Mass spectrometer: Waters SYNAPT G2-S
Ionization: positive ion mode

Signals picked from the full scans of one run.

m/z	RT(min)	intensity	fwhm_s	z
278.124	0.59	1.8e3	3	-
184.060	0.59	1.8e3	5	-
176.128	0.59	1.7e3	4	-
255.134	0.59	1.4e3	5	-
230.103	0.59	1.4e3	10	-
112.076	0.59	1.3e3	7	-
272.173	0.59	1.2e3	7	-
147.112	0.59	1.1e3	6	-
325.112	0.59	1.1e3	10	-
276.119	0.59	1.1e3	5	-
109.076	0.59	9.5e2	6	-
244.080	0.59	9.2e2	5	-
246.133	0.59	8.9e2	5	-
184.072	0.59	7.9e2	7	-
201.124	0.59	7.7e2	11	-
354.111	0.59	4.4e2	5	-
146.081	0.59	4.1e2	5	-
128.107	0.61	6.3e3	4	-
166.098	0.61	6.3e3	4	-
110.060	0.61	6.2e3	3	-
231.170	0.61	4.3e3	3	-
353.112	0.61	3.1e3	3	-
194.092	0.61	3.1e3	4	-
122.060	0.61	2.8e3	3	-
168.066	0.61	2.8e3	4	-
867.237	0.61	2.5e3	6	-
337.089	0.61	2.4e3	4	-
291.155	0.61	2.3e3	4	-
183.113	0.61	2.2e3	3	-
332.097	0.61	1.8e3	3	-
216.098	0.61	1.7e3	6	-
254.069	0.61	1.4e3	5	-
272.113	0.61	1.4e3	4	-
227.066	0.61	1.4e3	9	-
242.103	0.61	1.3e3	4	-
186.076	0.61	1.2e3	6	-
217.067	0.61	1.2e3	6	-
269.112	0.61	1.1e3	6	-
199.108	0.61	1.1e3	5	-
288.119	0.61	9.7e2	8	-
